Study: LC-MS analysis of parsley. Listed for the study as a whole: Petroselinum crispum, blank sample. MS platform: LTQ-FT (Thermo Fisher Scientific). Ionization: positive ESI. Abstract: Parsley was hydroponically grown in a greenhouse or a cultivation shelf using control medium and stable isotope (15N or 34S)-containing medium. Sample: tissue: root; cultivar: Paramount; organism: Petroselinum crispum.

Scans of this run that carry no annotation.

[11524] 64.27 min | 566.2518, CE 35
(273.231, 11%) | (275.192, 10%) | (316.233, 10%) | (401.287, 23%) | (404.409, 16%) | (419.234, 70%) | (437.368, 18%) | (473.344, 14%) | (547.624, 11%) | (548.336, 100%)

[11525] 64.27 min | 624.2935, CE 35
(188.012, 24%) | (273.089, 28%) | (275.212, 24%) | (316.211, 13%) | (332.163, 11%) | (401.332, 48%) | (402.309, 13%) | (419.265, 52%) | (606.369, 100%) | (607.417, 31%)

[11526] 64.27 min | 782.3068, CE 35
(277.174, 7%) | (302.132, 6%) | (359.208, 8%) | (377.140, 18%) | (506.341, 19%) | (560.369, 13%) | (578.307, 10%) | (635.381, 36%) | (653.480, 100%) | (707.487, 10%)

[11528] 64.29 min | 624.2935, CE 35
(188.077, 20%) | (273.110, 28%) | (275.240, 27%) | (316.185, 14%) | (332.159, 13%) | (373.251, 9%) | (401.245, 53%) | (419.364, 55%) | (588.359, 9%) | (606.435, 100%)

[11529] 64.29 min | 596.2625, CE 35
(435.397, 8%) | (467.388, 4%) | (520.407, 7%) | (521.349, 5%) | (552.376, 34%) | (564.277, 100%) | (578.361, 6%)

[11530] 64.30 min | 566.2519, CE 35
(316.275, 12%) | (401.270, 24%) | (404.371, 20%) | (419.317, 60%) | (436.273, 12%) | (437.270, 23%) | (473.347, 18%) | (491.324, 11%) | (547.678, 18%) | (548.371, 100%)

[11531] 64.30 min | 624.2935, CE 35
(187.966, 24%) | (273.098, 25%) | (275.255, 20%) | (332.253, 19%) | (401.237, 44%) | (402.285, 12%) | (419.246, 62%) | (420.288, 14%) | (606.351, 100%) | (607.373, 27%)

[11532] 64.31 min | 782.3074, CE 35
(277.221, 8%) | (302.172, 8%) | (359.184, 8%) | (377.270, 21%) | (506.331, 21%) | (560.308, 6%) | (578.347, 9%) | (635.354, 18%) | (653.514, 100%) | (707.327, 12%)

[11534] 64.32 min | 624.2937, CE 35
(188.100, 19%) | (273.149, 22%) | (275.151, 19%) | (286.141, 7%) | (316.310, 10%) | (332.146, 13%) | (373.198, 8%) | (401.274, 45%) | (419.280, 59%) | (606.351, 100%)

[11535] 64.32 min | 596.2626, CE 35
(435.276, 6%) | (467.406, 3%) | (520.386, 8%) | (521.303, 5%) | (552.456, 39%) | (564.285, 100%) | (578.362, 5%)

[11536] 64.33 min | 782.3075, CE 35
(277.207, 8%) | (302.108, 7%) | (359.148, 9%) | (377.200, 23%) | (506.296, 18%) | (560.335, 5%) | (578.366, 10%) | (635.408, 11%) | (653.383, 100%) | (707.372, 9%)

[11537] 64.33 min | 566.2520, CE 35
(273.199, 10%) | (275.176, 9%) | (316.209, 9%) | (401.320, 21%) | (404.374, 16%) | (419.255, 57%) | (437.329, 16%) | (473.267, 13%) | (491.323, 10%) | (548.296, 100%)

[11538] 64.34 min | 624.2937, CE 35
(188.047, 22%) | (273.246, 23%) | (275.223, 19%) | (332.232, 21%) | (401.264, 45%) | (402.274, 14%) | (419.243, 49%) | (420.348, 13%) | (606.361, 100%) | (607.386, 29%)

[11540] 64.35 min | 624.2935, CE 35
(188.142, 21%) | (241.245, 10%) | (273.136, 30%) | (275.205, 26%) | (316.350, 12%) | (332.229, 16%) | (401.269, 48%) | (419.263, 63%) | (605.773, 12%) | (606.391, 100%)

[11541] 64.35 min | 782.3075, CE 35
(277.280, 9%) | (302.183, 11%) | (359.187, 14%) | (377.161, 26%) | (506.345, 25%) | (578.298, 10%) | (635.375, 8%) | (652.901, 6%) | (653.520, 100%) | (707.302, 9%)

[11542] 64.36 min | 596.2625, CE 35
(435.425, 5%) | (466.331, 4%) | (489.222, 3%) | (520.423, 8%) | (521.359, 5%) | (552.399, 41%) | (564.270, 100%) | (578.372, 5%)

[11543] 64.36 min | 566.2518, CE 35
(273.160, 10%) | (275.161, 10%) | (316.332, 11%) | (401.226, 23%) | (404.276, 18%) | (419.292, 52%) | (436.259, 10%) | (437.245, 19%) | (473.373, 14%) | (548.256, 100%)

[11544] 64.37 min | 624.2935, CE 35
(188.046, 22%) | (273.134, 34%) | (275.180, 24%) | (316.181, 14%) | (332.299, 14%) | (401.296, 47%) | (402.239, 14%) | (419.226, 58%) | (606.352, 100%) | (607.397, 32%)

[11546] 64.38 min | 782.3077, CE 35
(277.183, 8%) | (302.212, 8%) | (359.153, 11%) | (377.207, 21%) | (506.290, 23%) | (578.339, 11%) | (635.431, 5%) | (653.412, 100%) | (707.411, 9%) | (764.433, 6%)

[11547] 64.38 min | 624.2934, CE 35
(188.013, 21%) | (241.237, 10%) | (273.156, 28%) | (275.263, 24%) | (316.216, 12%) | (332.304, 14%) | (401.313, 41%) | (419.242, 56%) | (588.349, 9%) | (606.481, 100%)

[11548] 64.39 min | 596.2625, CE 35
(435.343, 7%) | (520.379, 8%) | (521.329, 4%) | (552.429, 38%) | (564.238, 100%) | (578.409, 3%)

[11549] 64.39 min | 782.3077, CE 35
(277.203, 12%) | (302.087, 15%) | (359.220, 16%) | (377.213, 37%) | (506.290, 37%) | (507.239, 7%) | (578.282, 8%) | (653.377, 100%) | (654.424, 40%) | (707.388, 8%)

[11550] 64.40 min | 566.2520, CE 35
(273.119, 10%) | (275.273, 8%) | (316.277, 10%) | (401.280, 22%) | (404.300, 19%) | (419.249, 50%) | (436.433, 9%) | (437.281, 12%) | (473.357, 15%) | (548.269, 100%)

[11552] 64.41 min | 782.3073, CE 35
(277.227, 8%) | (302.190, 10%) | (359.163, 10%) | (377.273, 21%) | (488.375, 5%) | (506.339, 22%) | (578.275, 10%) | (653.397, 100%) | (707.467, 8%) | (764.414, 5%)

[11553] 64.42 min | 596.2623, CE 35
(435.315, 11%) | (466.371, 3%) | (520.376, 11%) | (521.409, 4%) | (552.389, 43%) | (564.271, 100%) | (578.370, 5%)

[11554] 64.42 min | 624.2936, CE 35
(188.139, 21%) | (273.131, 23%) | (275.237, 23%) | (286.230, 8%) | (316.252, 14%) | (332.333, 14%) | (401.242, 52%) | (419.300, 54%) | (588.441, 8%) | (606.295, 100%)

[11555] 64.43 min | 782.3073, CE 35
(277.198, 9%) | (302.107, 13%) | (359.147, 14%) | (377.157, 37%) | (506.280, 35%) | (507.343, 7%) | (578.284, 7%) | (653.407, 100%) | (654.446, 33%) | (707.347, 10%)

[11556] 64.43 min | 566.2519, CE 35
(316.272, 8%) | (401.283, 20%) | (404.234, 18%) | (419.180, 45%) | (436.360, 10%) | (437.255, 12%) | (473.216, 13%) | (491.307, 9%) | (547.686, 8%) | (548.341, 100%)

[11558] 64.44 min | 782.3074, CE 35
(277.278, 8%) | (285.093, 3%) | (302.069, 10%) | (359.245, 9%) | (377.230, 23%) | (506.298, 20%) | (578.380, 8%) | (635.433, 4%) | (653.426, 100%) | (707.424, 8%)

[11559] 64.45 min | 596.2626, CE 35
(435.224, 11%) | (466.399, 4%) | (489.312, 3%) | (520.359, 11%) | (521.317, 6%) | (552.475, 49%) | (564.274, 100%) | (578.367, 5%)

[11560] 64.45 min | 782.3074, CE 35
(277.188, 10%) | (302.102, 13%) | (359.200, 15%) | (377.175, 34%) | (506.235, 32%) | (578.315, 7%) | (653.442, 100%) | (654.434, 24%) | (707.379, 9%) | (764.406, 6%)

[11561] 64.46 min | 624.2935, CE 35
(188.099, 17%) | (273.153, 28%) | (275.275, 16%) | (298.212, 7%) | (316.245, 12%) | (332.225, 10%) | (401.324, 52%) | (419.377, 54%) | (487.314, 7%) | (606.264, 100%)

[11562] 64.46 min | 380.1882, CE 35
(121.994, 23%) | (129.076, 11%) | (143.115, 7%) | (241.186, 100%) | (273.208, 26%) | (275.234, 84%) | (305.241, 11%) | (316.188, 11%) | (361.303, 26%) | (362.293, 94%)

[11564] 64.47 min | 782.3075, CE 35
(277.192, 9%) | (302.175, 9%) | (359.190, 12%) | (377.198, 25%) | (488.279, 4%) | (506.320, 21%) | (578.277, 10%) | (653.406, 100%) | (707.422, 10%) | (764.380, 6%)

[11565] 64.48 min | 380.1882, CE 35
(122.032, 23%) | (129.038, 16%) | (241.256, 100%) | (259.270, 9%) | (273.155, 27%) | (275.184, 68%) | (316.201, 11%) | (334.337, 9%) | (361.333, 26%) | (362.234, 81%)

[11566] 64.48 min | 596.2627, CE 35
(435.303, 13%) | (466.370, 4%) | (489.238, 4%) | (520.411, 11%) | (521.358, 5%) | (552.403, 53%) | (564.268, 100%) | (578.294, 4%)

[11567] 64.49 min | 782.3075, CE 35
(277.184, 9%) | (302.128, 15%) | (359.261, 15%) | (377.192, 38%) | (506.293, 32%) | (507.263, 7%) | (578.350, 8%) | (653.389, 100%) | (654.471, 32%) | (707.388, 10%)

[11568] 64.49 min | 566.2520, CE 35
(273.162, 9%) | (275.204, 9%) | (401.296, 25%) | (404.404, 18%) | (419.282, 44%) | (436.239, 10%) | (437.341, 17%) | (473.323, 16%) | (547.711, 11%) | (548.326, 100%)

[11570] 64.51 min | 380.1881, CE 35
(122.026, 22%) | (128.996, 9%) | (143.060, 6%) | (176.106, 5%) | (241.173, 100%) | (259.226, 4%) | (273.117, 24%) | (275.157, 69%) | (316.309, 6%) | (362.213, 67%)

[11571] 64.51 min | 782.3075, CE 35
(277.208, 8%) | (285.093, 4%) | (302.206, 8%) | (359.144, 10%) | (377.189, 23%) | (506.334, 21%) | (578.419, 10%) | (635.409, 4%) | (653.438, 100%) | (707.425, 8%)

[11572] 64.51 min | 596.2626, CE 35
(435.248, 17%) | (466.421, 4%) | (489.377, 5%) | (520.411, 11%) | (521.335, 3%) | (552.371, 58%) | (564.255, 100%) | (578.368, 4%)

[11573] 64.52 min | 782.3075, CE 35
(277.179, 9%) | (302.090, 12%) | (359.195, 13%) | (377.185, 31%) | (506.282, 27%) | (578.266, 7%) | (653.410, 100%) | (654.465, 19%) | (707.353, 8%) | (764.426, 6%)

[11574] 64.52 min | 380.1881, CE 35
(122.129, 14%) | (241.188, 32%) | (242.221, 18%) | (259.147, 11%) | (275.229, 27%) | (276.300, 15%) | (293.298, 20%) | (335.310, 11%) | (362.262, 84%) | (363.284, 100%)

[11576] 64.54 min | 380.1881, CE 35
(121.983, 21%) | (128.982, 11%) | (143.137, 6%) | (176.001, 6%) | (181.122, 5%) | (241.200, 100%) | (273.123, 28%) | (275.197, 71%) | (316.226, 6%) | (362.251, 63%)

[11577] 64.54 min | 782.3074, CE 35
(277.242, 8%) | (302.143, 9%) | (359.188, 10%) | (377.265, 19%) | (506.277, 23%) | (578.376, 10%) | (635.408, 5%) | (653.425, 100%) | (707.468, 10%) | (764.528, 4%)

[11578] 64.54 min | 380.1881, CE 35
(122.031, 21%) | (241.163, 79%) | (259.303, 7%) | (273.159, 18%) | (275.185, 48%) | (293.299, 13%) | (316.311, 8%) | (334.272, 10%) | (362.257, 100%) | (363.312, 29%)

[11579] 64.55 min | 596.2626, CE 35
(435.326, 22%) | (466.342, 4%) | (477.342, 3%) | (489.288, 5%) | (520.404, 15%) | (521.445, 4%) | (546.350, 4%) | (552.462, 60%) | (564.267, 100%) | (578.414, 4%)

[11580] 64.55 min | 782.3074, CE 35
(277.230, 9%) | (302.098, 12%) | (359.181, 14%) | (377.203, 31%) | (506.288, 30%) | (578.261, 9%) | (653.386, 100%) | (654.498, 22%) | (707.357, 9%) | (764.403, 6%)

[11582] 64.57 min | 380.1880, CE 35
(121.966, 24%) | (128.993, 9%) | (143.022, 5%) | (176.062, 5%) | (181.101, 5%) | (241.194, 100%) | (273.148, 25%) | (275.202, 76%) | (316.221, 6%) | (362.354, 53%)

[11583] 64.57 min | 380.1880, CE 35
(122.011, 15%) | (234.222, 10%) | (241.162, 49%) | (242.258, 15%) | (273.120, 15%) | (275.296, 40%) | (276.319, 11%) | (293.224, 11%) | (362.254, 100%) | (363.331, 41%)

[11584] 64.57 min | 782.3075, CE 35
(277.195, 8%) | (302.169, 9%) | (359.139, 12%) | (377.152, 23%) | (488.305, 5%) | (506.339, 24%) | (578.253, 7%) | (635.347, 7%) | (653.428, 100%) | (707.431, 8%)

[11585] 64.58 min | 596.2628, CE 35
(435.289, 20%) | (466.344, 5%) | (477.358, 3%) | (489.284, 5%) | (520.361, 17%) | (521.418, 4%) | (552.467, 63%) | (564.275, 100%) | (578.396, 4%)

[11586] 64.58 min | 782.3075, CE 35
(277.250, 11%) | (302.110, 17%) | (359.154, 16%) | (377.212, 41%) | (506.284, 36%) | (635.420, 9%) | (653.410, 100%) | (654.440, 36%) | (707.362, 8%) | (764.434, 8%)

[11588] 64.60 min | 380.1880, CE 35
(122.034, 20%) | (129.037, 9%) | (143.037, 6%) | (167.162, 5%) | (175.995, 5%) | (241.147, 100%) | (273.199, 27%) | (275.194, 79%) | (316.209, 5%) | (362.230, 62%)

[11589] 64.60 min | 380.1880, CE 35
(122.017, 23%) | (241.245, 75%) | (242.213, 12%) | (273.239, 18%) | (275.240, 63%) | (276.282, 14%) | (293.170, 16%) | (316.372, 11%) | (362.249, 100%) | (363.309, 27%)

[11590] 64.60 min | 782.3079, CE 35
(277.188, 7%) | (302.100, 9%) | (359.164, 11%) | (377.119, 22%) | (506.255, 22%) | (578.344, 8%) | (635.397, 9%) | (653.424, 100%) | (707.381, 8%) | (764.495, 5%)

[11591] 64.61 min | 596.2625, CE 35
(435.263, 20%) | (466.373, 5%) | (489.314, 5%) | (520.384, 15%) | (521.426, 4%) | (552.390, 59%) | (564.282, 100%) | (578.451, 5%)

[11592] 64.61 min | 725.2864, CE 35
(270.136, 3%) | (398.322, 3%) | (527.348, 6%) | (578.335, 19%) | (596.384, 100%)

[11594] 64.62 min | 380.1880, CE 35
(121.998, 23%) | (129.013, 10%) | (143.084, 6%) | (167.031, 6%) | (176.023, 6%) | (241.135, 100%) | (273.174, 29%) | (275.169, 76%) | (316.261, 6%) | (362.232, 63%)

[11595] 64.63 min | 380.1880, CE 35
(121.919, 33%) | (129.018, 8%) | (241.178, 95%) | (259.187, 8%) | (273.098, 20%) | (275.204, 62%) | (293.291, 8%) | (316.288, 9%) | (362.237, 100%) | (363.334, 9%)

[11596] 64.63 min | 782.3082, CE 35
(277.221, 8%) | (302.212, 10%) | (359.137, 9%) | (377.202, 24%) | (506.297, 25%) | (578.301, 10%) | (635.372, 11%) | (652.944, 8%) | (653.548, 100%) | (707.510, 8%)

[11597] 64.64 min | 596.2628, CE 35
(435.281, 21%) | (466.353, 4%) | (477.338, 4%) | (489.365, 6%) | (520.383, 14%) | (521.321, 5%) | (552.445, 70%) | (564.300, 100%) | (578.355, 6%)

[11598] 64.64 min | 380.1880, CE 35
(121.971, 13%) | (129.112, 13%) | (241.150, 53%) | (242.266, 16%) | (243.120, 16%) | (275.248, 27%) | (276.260, 37%) | (277.276, 38%) | (363.334, 90%) | (364.407, 100%)

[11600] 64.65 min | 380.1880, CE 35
(121.935, 22%) | (129.061, 11%) | (143.077, 5%) | (176.045, 5%) | (181.118, 4%) | (241.155, 100%) | (273.144, 24%) | (275.173, 72%) | (316.217, 4%) | (362.225, 61%)

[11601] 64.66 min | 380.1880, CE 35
(122.057, 22%) | (241.136, 75%) | (242.269, 11%) | (259.233, 9%) | (273.189, 15%) | (275.193, 52%) | (293.299, 12%) | (334.170, 7%) | (362.277, 100%) | (363.354, 18%)

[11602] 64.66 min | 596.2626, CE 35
(257.192, 4%) | (435.255, 23%) | (466.337, 5%) | (489.232, 4%) | (520.376, 19%) | (521.311, 5%) | (546.362, 4%) | (552.396, 77%) | (564.311, 100%) | (578.375, 5%)

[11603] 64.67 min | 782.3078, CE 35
(277.298, 8%) | (302.183, 8%) | (359.191, 11%) | (377.212, 20%) | (506.310, 19%) | (578.276, 9%) | (635.338, 13%) | (653.418, 100%) | (707.513, 8%) | (764.395, 5%)

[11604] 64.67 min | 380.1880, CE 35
(124.012, 15%) | (241.210, 56%) | (242.152, 22%) | (243.198, 13%) | (275.221, 15%) | (276.197, 21%) | (277.244, 51%) | (359.710, 18%) | (363.342, 80%) | (364.363, 100%)

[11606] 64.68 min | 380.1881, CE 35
(122.002, 24%) | (129.065, 10%) | (143.041, 7%) | (176.075, 5%) | (181.099, 5%) | (241.150, 100%) | (273.201, 30%) | (275.178, 79%) | (316.376, 6%) | (362.290, 60%)

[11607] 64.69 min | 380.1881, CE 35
(122.021, 23%) | (241.191, 91%) | (259.222, 9%) | (273.122, 20%) | (275.244, 62%) | (293.186, 7%) | (316.199, 8%) | (334.315, 8%) | (362.233, 100%) | (363.341, 7%)

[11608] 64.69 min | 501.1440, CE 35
(162.900, 41%) | (284.801, 6%) | (302.963, 30%) | (320.912, 82%) | (325.020, 35%) | (338.259, 9%) | (339.012, 67%) | (447.055, 8%) | (482.300, 18%) | (482.965, 100%)

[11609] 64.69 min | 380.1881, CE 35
(121.944, 10%) | (123.890, 10%) | (241.196, 52%) | (242.166, 17%) | (275.277, 30%) | (276.235, 16%) | (277.184, 56%) | (317.330, 10%) | (363.233, 50%) | (364.343, 100%)

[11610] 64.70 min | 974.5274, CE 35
(532.277, 32%) | (690.561, 38%) | (723.732, 36%) | (733.867, 100%) | (751.616, 62%) | (846.438, 35%) | (855.883, 43%) | (900.498, 80%) | (930.189, 45%) | (956.658, 38%)

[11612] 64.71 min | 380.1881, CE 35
(121.944, 22%) | (129.001, 10%) | (143.108, 5%) | (167.037, 5%) | (181.126, 5%) | (241.149, 100%) | (273.224, 27%) | (275.166, 73%) | (316.209, 5%) | (362.230, 69%)

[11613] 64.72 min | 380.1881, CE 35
(122.034, 26%) | (241.123, 80%) | (259.224, 8%) | (273.192, 24%) | (275.119, 67%) | (293.203, 13%) | (316.267, 11%) | (334.219, 11%) | (362.207, 100%) | (363.231, 14%)

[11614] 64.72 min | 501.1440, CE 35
(145.053, 7%) | (162.889, 42%) | (284.911, 8%) | (303.015, 30%) | (320.145, 15%) | (321.032, 84%) | (324.901, 40%) | (338.925, 64%) | (482.327, 27%) | (483.011, 100%)

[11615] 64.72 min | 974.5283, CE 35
(315.683, 48%) | (431.429, 60%) | (634.862, 41%) | (742.212, 72%) | (780.616, 69%) | (804.527, 86%) | (857.218, 88%) | (942.695, 90%) | (955.286, 83%) | (956.816, 100%)

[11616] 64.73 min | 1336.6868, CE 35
(1028.497, 98%) | (1234.586, 100%)

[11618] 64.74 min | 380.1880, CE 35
(122.048, 23%) | (129.075, 10%) | (143.127, 4%) | (176.062, 4%) | (181.161, 5%) | (241.148, 100%) | (273.115, 29%) | (275.216, 72%) | (316.248, 5%) | (362.229, 58%)

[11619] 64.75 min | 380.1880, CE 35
(121.941, 25%) | (128.999, 8%) | (241.183, 82%) | (273.234, 17%) | (275.248, 60%) | (293.289, 7%) | (316.200, 6%) | (334.335, 10%) | (362.212, 100%) | (363.306, 7%)

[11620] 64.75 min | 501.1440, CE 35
(162.963, 37%) | (284.994, 8%) | (302.960, 25%) | (320.188, 11%) | (320.928, 57%) | (324.835, 31%) | (338.370, 6%) | (339.035, 48%) | (446.810, 6%) | (482.973, 100%)

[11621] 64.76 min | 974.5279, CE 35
(316.082, 53%) | (441.379, 56%) | (507.059, 60%) | (682.638, 37%) | (732.471, 39%) | (748.667, 39%) | (821.317, 89%) | (912.840, 80%) | (930.966, 100%) | (955.678, 57%)

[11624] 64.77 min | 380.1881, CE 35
(121.929, 20%) | (129.049, 9%) | (143.030, 5%) | (176.056, 5%) | (181.076, 5%) | (241.154, 100%) | (273.159, 26%) | (275.253, 70%) | (316.272, 6%) | (362.223, 56%)

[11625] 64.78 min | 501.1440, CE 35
(163.020, 35%) | (302.940, 24%) | (320.234, 11%) | (321.013, 80%) | (324.909, 38%) | (338.918, 68%) | (446.950, 7%) | (465.079, 7%) | (482.275, 11%) | (482.913, 100%)

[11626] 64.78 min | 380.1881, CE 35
(122.008, 31%) | (129.091, 7%) | (241.229, 87%) | (273.187, 22%) | (275.162, 65%) | (293.341, 12%) | (316.253, 11%) | (334.219, 15%) | (362.328, 100%) | (363.334, 10%)

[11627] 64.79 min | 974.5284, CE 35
(487.391, 100%) | (680.479, 60%) | (686.327, 76%) | (729.441, 24%) | (800.878, 32%) | (809.366, 54%) | (810.917, 23%) | (826.663, 37%) | (844.509, 67%) | (956.116, 79%)

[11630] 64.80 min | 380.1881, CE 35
(122.043, 20%) | (129.007, 11%) | (167.039, 5%) | (176.027, 6%) | (181.182, 5%) | (241.229, 100%) | (273.225, 22%) | (275.239, 73%) | (316.321, 5%) | (362.214, 59%)

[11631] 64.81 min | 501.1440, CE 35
(159.036, 4%) | (162.931, 41%) | (303.039, 27%) | (320.162, 19%) | (321.045, 68%) | (324.806, 36%) | (339.022, 66%) | (464.755, 6%) | (482.302, 18%) | (483.033, 100%)

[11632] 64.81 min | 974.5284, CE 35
(404.305, 51%) | (456.883, 40%) | (634.545, 53%) | (640.664, 36%) | (814.696, 56%) | (860.646, 47%) | (915.817, 65%) | (937.347, 36%) | (938.536, 39%) | (955.500, 100%)

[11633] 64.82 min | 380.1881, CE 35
(121.979, 30%) | (128.952, 8%) | (234.189, 10%) | (241.188, 82%) | (273.167, 24%) | (275.218, 61%) | (293.266, 17%) | (334.254, 22%) | (362.235, 100%) | (363.373, 12%)

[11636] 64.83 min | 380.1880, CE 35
(122.009, 22%) | (129.107, 10%) | (176.031, 7%) | (181.080, 6%) | (241.243, 100%) | (273.240, 31%) | (275.204, 76%) | (316.266, 6%) | (334.331, 5%) | (362.213, 60%)

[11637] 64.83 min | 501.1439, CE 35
(162.915, 31%) | (284.942, 6%) | (303.135, 17%) | (319.731, 5%) | (320.979, 66%) | (324.830, 26%) | (338.381, 5%) | (339.107, 58%) | (482.281, 9%) | (482.993, 100%)

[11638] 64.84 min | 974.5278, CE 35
(319.279, 58%) | (522.244, 68%) | (537.634, 62%) | (607.403, 100%) | (673.849, 55%) | (764.503, 70%) | (797.815, 55%) | (914.308, 55%) | (946.738, 92%) | (955.165, 69%)

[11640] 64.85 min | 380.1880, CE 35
(121.990, 21%) | (241.264, 44%) | (273.226, 9%) | (275.185, 35%) | (276.186, 10%) | (293.302, 9%) | (334.188, 36%) | (335.257, 11%) | (362.230, 100%) | (363.284, 25%)

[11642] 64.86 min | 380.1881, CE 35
(121.982, 20%) | (129.057, 10%) | (143.077, 5%) | (176.077, 5%) | (241.202, 100%) | (273.126, 25%) | (275.163, 71%) | (316.249, 4%) | (334.260, 5%) | (362.229, 52%)

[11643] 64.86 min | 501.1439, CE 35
(162.957, 39%) | (302.885, 24%) | (320.374, 18%) | (321.054, 64%) | (324.884, 44%) | (338.907, 65%) | (446.879, 7%) | (465.122, 7%) | (482.257, 16%) | (482.950, 100%)

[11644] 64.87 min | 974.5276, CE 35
(300.053, 11%) | (506.428, 10%) | (641.279, 4%) | (762.575, 8%) | (856.503, 11%) | (925.650, 29%) | (927.630, 19%) | (937.798, 21%) | (947.441, 10%) | (956.582, 100%)

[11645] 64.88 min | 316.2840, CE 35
(245.279, 4%) | (251.256, 3%) | (262.302, 6%) | (280.290, 62%) | (298.339, 100%)

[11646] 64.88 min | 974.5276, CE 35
(283.281, 13%) | (501.201, 19%) | (614.134, 14%) | (745.496, 34%) | (827.473, 25%) | (828.452, 39%) | (912.318, 15%) | (929.227, 13%) | (956.833, 80%) | (957.453, 100%)

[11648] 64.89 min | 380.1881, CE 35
(122.060, 25%) | (129.082, 12%) | (143.085, 7%) | (176.065, 6%) | (241.255, 100%) | (273.279, 33%) | (275.183, 75%) | (316.357, 10%) | (334.314, 15%) | (362.230, 83%)

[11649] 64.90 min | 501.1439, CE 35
(144.999, 6%) | (163.007, 37%) | (284.962, 7%) | (303.046, 24%) | (320.124, 13%) | (321.029, 66%) | (324.885, 32%) | (338.905, 62%) | (482.336, 16%) | (483.040, 100%)

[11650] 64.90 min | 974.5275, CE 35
(611.626, 66%) | (733.624, 31%) | (800.628, 100%) | (811.732, 34%) | (844.794, 93%) | (890.651, 34%) | (944.305, 42%) | (955.453, 63%) | (956.143, 72%) | (957.597, 68%)

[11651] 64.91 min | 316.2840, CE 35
(262.249, 5%) | (263.302, 5%) | (298.373, 100%)

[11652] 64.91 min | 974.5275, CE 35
(320.727, 22%) | (501.043, 32%) | (595.410, 18%) | (693.974, 13%) | (815.650, 100%) | (909.245, 17%) | (929.589, 21%) | (937.234, 15%) | (957.287, 13%) | (960.107, 33%)

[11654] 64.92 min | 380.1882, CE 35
(121.990, 22%) | (129.106, 13%) | (176.042, 8%) | (181.138, 7%) | (241.141, 100%) | (273.165, 30%) | (275.162, 82%) | (316.231, 5%) | (334.318, 11%) | (362.324, 74%)

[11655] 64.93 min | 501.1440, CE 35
(162.965, 35%) | (285.055, 10%) | (303.038, 28%) | (319.747, 5%) | (321.103, 59%) | (325.065, 24%) | (339.014, 62%) | (465.194, 5%) | (482.420, 44%) | (483.108, 100%)

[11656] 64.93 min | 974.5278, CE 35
(373.227, 53%) | (593.527, 55%) | (648.469, 41%) | (649.154, 36%) | (792.591, 100%) | (827.509, 43%) | (892.746, 29%) | (927.166, 56%) | (930.732, 72%) | (956.574, 40%)

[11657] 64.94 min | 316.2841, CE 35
(262.236, 4%) | (280.283, 61%) | (298.304, 100%)

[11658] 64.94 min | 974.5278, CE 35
(483.033, 19%) | (500.818, 84%) | (545.478, 22%) | (741.411, 30%) | (771.399, 49%) | (773.663, 19%) | (908.024, 19%) | (918.946, 23%) | (956.231, 34%) | (957.585, 100%)

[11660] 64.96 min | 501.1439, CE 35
(145.062, 4%) | (162.988, 31%) | (303.050, 29%) | (320.368, 8%) | (321.021, 53%) | (324.826, 24%) | (338.966, 59%) | (464.752, 5%) | (482.314, 11%) | (482.929, 100%)

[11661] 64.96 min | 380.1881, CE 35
(121.920, 28%) | (129.044, 13%) | (181.046, 8%) | (241.122, 100%) | (264.283, 6%) | (273.133, 32%) | (275.151, 68%) | (334.253, 36%) | (361.385, 12%) | (362.324, 94%)

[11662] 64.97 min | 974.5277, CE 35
(558.741, 50%) | (641.590, 35%) | (654.209, 68%) | (699.459, 43%) | (835.143, 43%) | (913.531, 47%) | (919.034, 42%) | (945.984, 46%) | (955.820, 80%) | (957.070, 100%)

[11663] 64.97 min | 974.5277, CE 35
(296.328, 17%) | (439.852, 27%) | (497.576, 26%) | (651.044, 17%) | (664.441, 17%) | (703.310, 18%) | (831.400, 20%) | (876.957, 19%) | (943.284, 18%) | (957.112, 100%)

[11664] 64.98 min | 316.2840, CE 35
(262.305, 4%) | (280.293, 68%) | (298.309, 100%)

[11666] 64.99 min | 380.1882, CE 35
(121.943, 17%) | (129.062, 12%) | (241.143, 100%) | (273.199, 23%) | (275.277, 64%) | (276.269, 8%) | (334.299, 28%) | (361.723, 31%) | (362.407, 60%) | (370.203, 7%)

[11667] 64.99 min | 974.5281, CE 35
(371.723, 52%) | (437.502, 61%) | (571.706, 57%) | (724.568, 100%) | (760.840, 68%) | (844.937, 59%) | (865.717, 47%) | (878.169, 54%) | (956.403, 69%) | (957.665, 77%)

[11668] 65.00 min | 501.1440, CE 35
(163.037, 26%) | (303.167, 17%) | (321.105, 51%) | (325.103, 17%) | (338.307, 8%) | (338.978, 55%) | (427.275, 5%) | (446.988, 9%) | (482.297, 6%) | (483.070, 100%)

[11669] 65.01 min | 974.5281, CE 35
(388.344, 61%) | (578.637, 79%) | (634.670, 51%) | (709.945, 100%) | (811.671, 51%) | (843.599, 61%) | (928.991, 52%) | (931.635, 59%) | (954.493, 92%) | (956.612, 73%)
